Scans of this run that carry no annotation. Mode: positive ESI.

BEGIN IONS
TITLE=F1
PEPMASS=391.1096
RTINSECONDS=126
117.0318 4
135.0431 8
138.0680 14
143.0010 4
163.0383 24
164.0437 5
195.0880 100
196.0882 15
273.0282 6
287.0703 5
END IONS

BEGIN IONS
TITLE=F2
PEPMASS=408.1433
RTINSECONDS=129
144.0367 7
153.0435 8
166.0449 8
175.0476 11
194.0802 15
195.0549 6
195.0899 16
204.0657 19
210.0765 10
217.0721 100
223.0676 8
232.0725 90
233.0724 10
235.0810 27
241.0268 8
241.0771 83
269.0523 8
320.1071 45
END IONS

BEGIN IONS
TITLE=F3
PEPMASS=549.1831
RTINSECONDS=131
163.0390 27
164.0426 3
195.0876 100
196.0908 10
END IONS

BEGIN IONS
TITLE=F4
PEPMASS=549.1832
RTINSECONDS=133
163.0389 31
164.0432 3
195.0878 100
196.0904 11
END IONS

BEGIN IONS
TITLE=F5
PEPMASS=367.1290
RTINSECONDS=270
135.0437 21
136.0455 3
145.0291 11
146.0611 6
159.0954 6
163.0381 100
164.0420 11
188.0708 17
189.0718 3
216.0803 4
END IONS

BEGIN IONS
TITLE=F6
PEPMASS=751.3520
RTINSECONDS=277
85.0656 1
127.0396 1
145.0468 1
211.0965 1
247.1164 3
248.1237 1
249.1234 1
449.1666 1
588.2405 1
749.3030 1
751.3505 100
END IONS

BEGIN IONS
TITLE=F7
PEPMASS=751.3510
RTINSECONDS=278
127.0389 2
229.1113 1
247.1239 2
751.3511 100
END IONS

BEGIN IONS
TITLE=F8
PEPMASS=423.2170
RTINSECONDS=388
148.0800 6
205.0509 21
423.2164 100
END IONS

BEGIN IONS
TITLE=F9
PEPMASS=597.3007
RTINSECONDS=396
83.0860 5
95.0864 9
107.0881 4
119.0838 8
147.1154 5
155.0087 22
173.0200 5
175.1523 5
263.2354 11
317.0628 5
337.1797 4
337.2206 7
337.2736 100
338.2775 22
END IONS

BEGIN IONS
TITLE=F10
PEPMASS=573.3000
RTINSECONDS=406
98.9845 3
155.0123 10
173.0193 3
239.2360 4
313.2740 100
314.2781 20
335.0753 3
END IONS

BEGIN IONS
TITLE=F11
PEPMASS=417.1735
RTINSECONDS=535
135.0450 4
163.0379 18
175.0405 4
175.0738 5
181.0491 4
217.0867 38
219.1015 46
220.1068 9
235.0583 5
235.0964 100
236.1005 27
273.1497 4
275.1643 9
289.1397 4
291.1573 56
292.1622 8
331.2118 6
359.2188 6
END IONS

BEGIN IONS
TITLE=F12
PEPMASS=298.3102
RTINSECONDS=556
256.2640 52
257.2660 13
298.3090 100
END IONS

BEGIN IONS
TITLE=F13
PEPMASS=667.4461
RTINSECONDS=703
666.7715 44
667.1024 40
667.4520 96
667.7910 100
END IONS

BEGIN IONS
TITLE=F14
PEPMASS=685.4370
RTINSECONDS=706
683.4314 3
685.4368 100
END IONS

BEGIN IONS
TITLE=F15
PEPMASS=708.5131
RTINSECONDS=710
439.2048 12
495.2658 89
496.2689 32
497.2690 9
551.3304 100
552.3351 21
553.3317 6
607.3889 83
608.3935 37
609.3991 10
663.3870 5
663.4526 85
664.4576 41
665.4620 12
708.5069 7
END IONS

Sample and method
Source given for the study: food metagenome
Acquired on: maXis
Method: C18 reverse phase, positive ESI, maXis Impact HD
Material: food
Extract: ethanol-water
Data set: GFOP - Food - Plate1-26;28
